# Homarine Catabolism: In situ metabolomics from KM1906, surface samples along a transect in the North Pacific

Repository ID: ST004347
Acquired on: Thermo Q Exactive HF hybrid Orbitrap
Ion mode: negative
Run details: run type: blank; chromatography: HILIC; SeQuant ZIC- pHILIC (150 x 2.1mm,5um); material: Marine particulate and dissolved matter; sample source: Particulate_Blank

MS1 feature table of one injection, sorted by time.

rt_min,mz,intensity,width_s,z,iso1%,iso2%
17.26,61.018,1.9e5,8,-,-,-
17.26,212.133,6.8e4,9,-,-,-
17.29,232.924,6.3e4,7,-,-,-
17.29,220.944,6.2e4,11,-,-,-
17.29,205.073,4.2e4,6,-,-,-
17.30,162.967,5.8e4,6,-,-,-
17.30,180.958,5.1e4,31,-,-,-
17.30,113.034,4.7e4,8,-,-,-
17.30,72.992,4.4e4,10,-,-,-
17.32,92.049,2.0e5,60,-,-,-
17.33,123.019,5.5e4,8,-,-,-
17.33,138.986,5.1e4,10,-,-,-
17.33,191.057,4.5e4,5,-,-,-
17.33,183.945,4.4e4,7,-,-,-
17.33,191.093,4.3e4,6,-,-,-
17.35,136.051,2.7e5,6,-,-,-
17.35,108.039,5.0e4,7,-,-,-
17.36,67.029,9.9e4,12,-,-,-
17.36,72.008,4.8e4,9,-,-,-
17.36,63.961,4.5e4,10,-,-,-
17.38,61.017,2.1e5,5,-,-,-
17.38,134.985,5.4e4,57,-,-,-
17.39,61.001,2.9e5,23,-,-,-
17.39,283.637,5.7e4,300,-,-,-
17.39,174.066,4.9e4,12,-,-,-
17.39,110.043,4.8e4,5,-,-,-
17.39,178.061,4.1e4,10,-,-,-
17.42,114.934,5.5e4,11,-,-,-
17.42,250.922,5.3e4,12,-,-,-
17.42,114.973,4.0e4,12,-,-,-
17.44,310.898,4.7e4,9,-,-,-
17.44,168.948,3.9e4,10,-,-,-
17.45,172.007,4.9e4,9,-,-,-
17.47,75.007,1.2e5,8,-,-,-
17.47,166.952,8.4e4,14,-,-,-
17.47,300.924,4.2e4,5,-,-,-
17.47,123.545,3.8e4,34,-,-,-
17.51,227.058,4.9e4,30,-,-,-
17.51,194.970,4.7e4,7,-,-,-
17.53,220.945,6.1e4,5,-,-,-
17.53,184.937,5.2e4,9,-,-,-
17.53,195.947,5.1e4,16,-,-,-
17.56,120.019,8.3e4,6,-,-,-
17.56,100.039,7.9e4,18,-,-,-
17.56,174.954,7.1e4,13,-,-,-
17.56,196.946,4.2e4,8,-,-,-
17.56,92.032,4.1e4,16,-,-,-
17.57,94.029,6.7e4,31,-,-,-
17.59,258.921,6.3e4,70,-,-,-
17.60,141.000,1.7e5,86,-,-,-
17.60,211.912,1.6e5,9,-,-,-
17.60,123.901,5.9e4,71,-,-,-
17.60,325.184,5.7e4,10,-,-,-
17.60,94.931,4.9e4,5,-,-,-
17.60,255.923,4.5e4,7,-,-,-
17.60,114.985,4.2e4,7,-,-,-
17.60,74.958,4.0e4,6,-,-,-
17.62,115.075,3.2e5,305,-,-,-
17.62,212.240,9.9e4,12,-,-,-
17.62,61.116,4.5e4,9,-,-,-
17.64,114.935,4.9e4,13,-,-,-
17.65,107.043,2.2e5,20,-,-,-
17.65,144.056,1.7e5,11,-,-,-
17.65,138.066,1.6e5,17,-,-,-
17.65,164.046,1.5e5,5,-,-,-
17.65,146.071,1.3e5,10,-,-,-
17.65,152.046,1.3e5,16,-,-,-
17.65,116.024,1.2e5,9,-,-,-
17.65,146.035,1.2e5,18,-,-,-
17.65,166.061,1.2e5,10,-,-,-
17.65,150.030,1.1e5,9,-,-,-
17.65,135.055,9.6e4,20,-,-,-
17.65,113.035,9.3e4,12,-,-,-
17.65,210.078,9.1e4,20,-,-,-
17.65,228.089,8.5e4,15,-,-,-
17.65,184.062,8.3e4,19,-,-,-
17.65,123.019,8.3e4,11,-,-,-
17.65,188.057,8.2e4,15,-,-,-
17.65,227.263,8.2e4,93,-,-,-
17.65,147.030,7.9e4,15,-,-,-
17.65,143.035,7.2e4,11,-,-,-
17.65,178.061,7.0e4,15,-,-,-
17.65,138.030,6.9e4,14,-,-,-
17.65,205.073,6.8e4,7,-,-,-
17.65,174.067,6.6e4,15,-,-,-
17.65,72.992,6.6e4,13,-,-,-
17.65,158.046,6.2e4,6,-,-,-
17.65,176.082,5.7e4,8,-,-,-
17.65,112.998,5.0e4,48,-,-,-
17.68,75.008,1.4e5,17,-,-,-
17.68,212.132,9.3e4,45,-,-,-
17.68,87.019,4.7e4,14,-,-,-
17.70,114.019,1.3e5,22,-,-,-
17.70,74.024,1.0e5,13,-,-,-
17.70,119.060,8.4e4,16,-,-,-
17.70,212.016,8.1e4,20,-,-,-
17.70,294.849,5.9e4,15,-,-,-
17.70,61.036,5.2e4,22,-,-,-
17.71,93.033,2.2e5,63,-,-,-
17.71,84.019,7.3e4,23,-,-,-
17.71,157.997,6.5e4,30,-,-,-
17.73,123.055,2.4e5,19,-,-,-
17.73,95.024,2.3e5,14,-,-,-
17.73,86.024,2.1e5,28,-,-,-
17.73,98.024,1.7e5,16,-,-,-
17.73,111.055,1.6e5,15,-,-,-
17.73,318.852,1.1e5,10,-,-,-
17.73,201.078,9.4e4,11,-,-,-
17.73,200.094,7.7e4,14,-,-,-
17.73,110.024,5.3e4,13,-,-,-
17.73,262.859,5.3e4,10,-,-,-
17.73,166.951,4.8e4,5,-,-,-
17.73,129.030,4.0e4,16,-,-,-
17.74,81.045,3.1e5,19,-,-,-
17.74,157.051,3.1e5,16,-,-,-
17.74,150.066,3.0e5,18,-,-,-
17.74,175.062,3.0e5,8,-,-,-
17.74,171.067,3.0e5,15,-,-,-
17.74,107.024,2.9e5,16,-,-,-
17.74,82.040,2.9e5,5,-,-,-
17.74,133.051,2.9e5,12,-,-,-
17.74,110.035,2.8e5,5,-,-,-
17.74,159.067,2.7e5,17,-,-,-
17.74,65.997,2.6e5,15,-,-,-
17.74,90.009,2.4e5,10,-,-,-
17.74,108.019,2.3e5,6,-,-,-
17.74,124.051,2.2e5,19,-,-,-
17.74,147.067,2.1e5,11,-,-,-
17.74,162.066,2.0e5,17,-,-,-
17.74,189.077,1.9e5,12,-,-,-
17.74,186.078,1.9e5,17,-,-,-
17.74,149.046,1.9e5,5,-,-,-
17.74,137.035,1.8e5,5,-,-,-
17.74,125.035,1.7e5,16,-,-,-
17.74,93.008,1.7e5,10,-,-,-
17.74,97.040,1.7e5,7,-,-,-
17.74,177.078,1.7e5,5,-,-,-
17.74,187.062,1.6e5,10,-,-,-
17.74,172.062,1.6e5,4,-,-,-
17.74,198.078,1.6e5,9,-,-,-
17.74,121.040,1.5e5,13,-,-,-
17.74,111.019,1.5e5,10,-,-,-
17.74,202.073,1.4e5,5,-,-,-
17.74,216.089,1.4e5,4,-,-,-
17.74,161.046,1.4e5,5,-,-,-
17.74,190.073,1.3e5,15,-,-,-
17.74,173.046,1.2e5,6,-,-,-
17.74,160.051,1.2e5,13,-,-,-
17.74,99.019,1.1e5,17,-,-,-
17.74,173.083,1.0e5,14,-,-,-
17.74,94.004,1.0e5,5,-,-,-
17.74,139.050,1.0e5,5,-,-,-
17.74,260.874,1.0e5,20,-,-,-
17.74,240.896,1.0e5,12,-,-,-
17.74,96.008,9.8e4,32,-,-,-
17.74,96.056,9.3e4,22,-,-,-
17.74,133.040,9.1e4,15,-,-,-
17.74,225.089,9.1e4,18,-,-,-
17.74,183.067,8.9e4,8,-,-,-
17.74,191.093,8.8e4,12,-,-,-
17.74,276.839,8.7e4,14,-,-,-
17.74,69.008,8.7e4,19,-,-,-
17.74,108.056,8.7e4,15,-,-,-
17.74,134.071,8.7e4,15,-,-,-
17.74,193.073,7.7e4,15,-,-,-
17.74,140.046,7.6e4,10,-,-,-
17.74,191.057,7.3e4,14,-,-,-
17.74,164.082,7.3e4,17,-,-,-
17.74,98.035,6.0e4,14,-,-,-
17.74,200.057,5.9e4,9,-,-,-
17.74,135.030,5.9e4,16,-,-,-
17.74,151.050,5.6e4,14,-,-,-
17.74,203.093,5.4e4,4,-,-,-
17.74,71.013,4.7e4,32,-,-,-
17.74,230.967,4.2e4,6,-,-,-
17.76,278.872,1.8e5,15,-,-,-
17.76,167.927,1.3e5,15,-,-,-
17.76,300.854,1.0e5,13,-,-,-
17.76,146.920,9.1e4,12,-,-,-
17.76,249.970,5.3e4,20,-,-,-
17.77,139.930,1.0e5,18,-,-,-
17.77,139.432,9.7e4,19,-,-,-
17.77,228.070,7.0e4,80,-,-,-
17.77,134.985,4.7e4,6,-,-,-
17.79,214.080,2.7e5,23,-,-,-
17.80,103.039,5.0e4,5,-,-,-
17.82,115.075,2.9e5,215,-,-,-
17.82,260.861,2.9e5,18,-,-,-
17.82,141.000,1.5e5,14,-,-,-
17.83,337.906,9.7e4,17,-,-,-
17.83,105.935,4.5e4,20,-,-,-
17.85,214.080,2.6e5,10,-,-,-
17.85,198.905,7.7e4,21,-,-,-
17.85,157.000,4.6e4,32,-,-,-
17.88,145.051,2.6e5,8,-,-,-
17.88,107.024,1.1e5,8,-,-,-
17.88,143.070,5.7e4,11,-,-,-
17.88,165.018,5.0e4,9,-,-,-
17.89,101.060,2.1e5,395,-,-,-
17.89,123.901,6.3e4,13,-,-,-
17.89,61.009,4.4e4,11,-,-,-
17.89,135.035,4.4e4,5,-,-,-
17.94,211.912,1.6e5,8,-,-,-
17.94,212.235,1.3e5,8,-,-,-
17.95,212.240,5.4e4,5,-,-,-
17.97,97.040,6.5e4,24,-,-,-
17.97,103.039,4.2e4,40,-,-,-
18.00,214.080,2.5e5,18,-,-,-
18.01,78.918,5.3e4,23,-,-,-
18.01,141.965,5.2e4,35,-,-,-
18.04,212.130,7.1e4,12,-,-,-
18.04,143.070,4.7e4,16,-,-,-
18.04,283.630,4.6e4,30,-,-,-
18.04,263.912,4.6e4,14,-,-,-
18.04,237.124,4.6e4,10,-,-,-
18.06,68.013,2.3e5,8,-,-,-
18.06,122.035,1.5e5,10,-,-,-
18.06,177.077,7.8e4,12,-,-,-
18.06,147.067,6.7e4,6,-,-,-
18.06,121.040,6.5e4,10,-,-,-
18.06,173.082,5.3e4,8,-,-,-
18.07,134.035,1.5e5,7,-,-,-
18.07,212.018,8.9e4,128,-,-,-
18.07,75.007,8.1e4,25,-,-,-
18.07,186.078,7.9e4,13,-,-,-
18.07,138.066,6.8e4,32,-,-,-
18.07,125.035,6.5e4,5,-,-,-
18.07,111.055,6.1e4,6,-,-,-
18.07,206.163,5.9e4,52,-,-,-
18.07,114.935,5.2e4,12,-,-,-
18.07,149.046,5.1e4,11,-,-,-
18.07,161.046,4.6e4,6,-,-,-
18.07,100.039,3.8e4,6,-,-,-
18.09,227.267,5.0e4,15,-,-,-
18.09,93.017,5.0e4,37,-,-,-
18.10,116.019,4.3e4,21,-,-,-
18.12,145.051,2.5e5,8,-,-,-
18.12,121.051,2.2e5,7,-,-,-
18.12,163.062,1.7e5,7,-,-,-
18.12,157.051,1.5e5,7,-,-,-
18.12,160.051,6.6e4,5,-,-,-
18.12,144.056,6.4e4,5,-,-,-
18.12,119.024,5.2e4,5,-,-,-
18.12,146.071,5.2e4,6,-,-,-
18.12,96.056,4.7e4,15,-,-,-
18.12,146.035,4.3e4,5,-,-,-
18.12,110.024,4.2e4,5,-,-,-
18.15,91.021,2.5e5,325,-,-,-
18.15,212.240,5.2e4,7,-,-,-
18.16,339.904,3.9e4,9,-,-,-
18.19,114.935,4.6e4,7,-,-,-
18.21,212.132,8.3e4,31,-,-,-
18.21,157.011,7.8e4,11,-,-,-
18.21,325.185,5.2e4,8,-,-,-
18.24,258.921,6.9e4,32,-,-,-
18.24,139.937,4.6e4,24,-,-,-
18.25,212.873,8.5e4,34,-,-,-
18.25,184.937,5.8e4,36,-,-,-
18.27,99.019,3.8e4,6,-,-,-
18.29,61.036,4.8e4,15,-,-,-
18.30,174.954,6.4e4,42,-,-,-
18.30,165.019,5.5e4,10,-,-,-
18.30,71.013,4.5e4,29,-,-,-
18.32,87.044,2.7e5,208,-,-,-
18.32,214.933,6.8e4,64,-,-,-
18.32,203.936,4.1e4,7,-,-,-
18.33,131.035,1.0e5,12,-,-,-
18.33,137.035,5.0e4,11,-,-,-
18.33,202.073,4.0e4,5,-,-,-
18.33,138.931,4.0e4,8,-,-,-
18.35,188.954,5.2e4,23,-,-,-
18.35,249.970,4.0e4,15,-,-,-
18.36,230.967,5.5e4,24,-,-,-
18.36,198.078,4.9e4,7,-,-,-
18.36,94.029,4.3e4,16,-,-,-
18.38,122.035,1.0e5,8,-,-,-
18.38,223.093,7.3e4,28,-,-,-
18.38,220.945,6.2e4,35,-,-,-
18.38,227.057,4.9e4,15,-,-,-
18.38,255.923,4.5e4,13,-,-,-
18.39,61.018,1.7e5,10,-,-,-
18.39,212.240,5.5e4,5,-,-,-
18.45,160.051,4.2e4,7,-,-,-
18.47,138.092,1.1e5,34,-,-,-
18.47,137.035,5.8e4,5,-,-,-
18.47,311.169,5.4e4,41,-,-,-
18.47,185.154,4.3e4,8,-,-,-
18.50,94.963,1.2e5,44,-,-,-
18.50,157.000,4.5e4,6,-,-,-
18.51,115.003,5.7e4,15,-,-,-
18.53,212.235,1.2e5,17,-,-,-
18.53,116.019,6.2e4,11,-,-,-
18.53,134.985,5.3e4,57,-,-,-
18.53,114.935,4.8e4,8,-,-,-
18.53,84.019,4.4e4,5,-,-,-
18.54,68.013,2.1e5,12,-,-,-
18.54,211.912,2.0e5,5,-,-,-
18.54,212.241,9.0e4,6,-,-,-
18.54,340.827,7.7e4,18,-,-,-
18.54,105.935,6.8e4,18,-,-,-
18.54,169.909,6.0e4,12,-,-,-
18.54,179.914,5.8e4,11,-,-,-
18.56,92.024,1.9e5,12,-,-,-
18.56,198.905,5.6e4,15,-,-,-
18.56,195.947,5.0e4,14,-,-,-
18.57,227.267,6.8e4,9,-,-,-
18.57,358.838,6.5e4,18,-,-,-
18.60,112.998,6.3e4,33,-,-,-
18.60,188.954,5.7e4,10,-,-,-
18.60,61.036,5.4e4,31,-,-,-
18.60,107.037,4.5e4,19,-,-,-
18.60,157.997,4.1e4,13,-,-,-
18.62,214.080,3.1e5,93,1,18,-
18.62,65.997,1.8e5,13,-,-,-
18.62,146.035,6.2e4,14,-,-,-
18.62,78.918,5.8e4,27,-,-,-
18.62,78.958,4.6e4,18,-,-,-
18.62,288.958,4.4e4,6,-,-,-
18.63,178.915,2.1e5,17,-,-,-
18.63,318.858,1.6e5,18,-,-,-
18.63,180.958,5.0e4,26,-,-,-
18.65,213.074,3.1e5,6,-,-,-
18.65,283.630,4.2e4,10,-,-,-
18.66,138.030,6.1e4,18,-,-,-
18.66,108.039,4.7e4,17,-,-,-
18.69,227.264,8.2e4,88,-,-,-
18.71,202.073,8.2e4,12,-,-,-
18.71,201.078,5.3e4,9,-,-,-
18.71,225.089,4.9e4,16,-,-,-
18.72,80.011,6.6e4,103,-,-,-
18.74,166.061,8.0e4,24,-,-,-
18.74,105.935,4.7e4,15,-,-,-
18.74,123.019,4.6e4,14,-,-,-
18.74,72.008,4.2e4,5,-,-,-
18.74,162.967,4.2e4,14,-,-,-
18.75,122.035,2.8e5,8,-,-,-
18.75,66.009,1.7e5,11,-,-,-
18.75,124.051,1.3e5,9,-,-,-
18.75,138.066,1.0e5,16,-,-,-
18.75,161.046,8.0e4,26,-,-,-
18.75,164.046,7.4e4,10,-,-,-
18.75,94.029,6.6e4,15,-,-,-
18.75,160.062,6.0e4,15,-,-,-
18.75,100.039,5.6e4,55,-,-,-
18.75,113.034,5.2e4,26,-,-,-
18.75,143.070,5.1e4,57,-,-,-
18.75,108.056,4.7e4,11,-,-,-
18.75,151.039,4.4e4,9,-,-,-
18.77,119.024,9.0e4,25,-,-,-
18.77,194.970,6.4e4,24,-,-,-
18.77,89.013,5.6e4,6,-,-,-
18.77,193.073,4.8e4,5,-,-,-
18.79,100.984,2.1e5,64,-,-,-
18.79,165.018,5.8e4,23,-,-,-
18.79,253.924,4.9e4,10,-,-,-
18.79,215.083,4.2e4,6,-,-,-
18.79,235.121,4.1e4,12,-,-,-
18.80,148.112,6.7e4,48,-,-,-
18.80,71.013,6.0e4,18,-,-,-
18.82,174.954,6.8e4,23,-,-,-
18.82,72.992,4.2e4,7,-,-,-
18.82,183.945,4.0e4,7,-,-,-
18.85,81.045,2.0e5,19,-,-,-
18.85,115.003,6.7e4,15,-,-,-
18.86,75.008,1.1e5,57,-,-,-
18.88,311.897,6.3e4,13,-,-,-
18.88,179.941,5.0e4,6,-,-,-
18.89,61.017,2.1e5,6,-,-,-
18.89,211.912,1.6e5,7,-,-,-
18.89,272.924,8.5e4,188,-,-,-
18.89,135.055,7.8e4,9,-,-,-
18.89,212.240,7.3e4,14,-,-,-
18.89,180.957,6.5e4,24,-,-,-
18.89,211.281,5.9e4,13,-,-,-
18.89,94.931,4.6e4,4,-,-,-
18.89,103.039,4.3e4,13,-,-,-
18.91,195.947,6.3e4,15,-,-,-
18.91,154.968,4.5e4,6,-,-,-
18.91,227.202,4.4e4,7,-,-,-
18.92,212.235,1.1e5,15,-,-,-
18.92,146.024,5.5e4,91,-,-,-
18.92,100.989,4.3e4,5,-,-,-
18.94,120.056,2.7e5,14,-,-,-
18.94,122.035,2.7e5,8,-,-,-
18.94,152.046,6.9e4,24,-,-,-
18.94,150.030,6.8e4,19,-,-,-
18.94,258.921,6.6e4,40,-,-,-
18.94,251.921,5.6e4,14,-,-,-
18.94,116.024,5.5e4,19,-,-,-
18.94,161.082,4.4e4,7,-,-,-
18.94,264.943,3.8e4,6,-,-,-
18.95,199.007,4.2e4,8,-,-,-
18.98,214.934,6.2e4,32,-,-,-
19.00,78.918,5.6e4,14,-,-,-
19.01,164.046,9.0e4,9,-,-,-
19.01,230.967,5.6e4,15,-,-,-
19.01,348.881,5.0e4,10,-,-,-
19.01,110.043,4.7e4,14,-,-,-
19.03,227.262,7.4e4,11,-,-,-
19.03,105.935,5.1e4,8,-,-,-
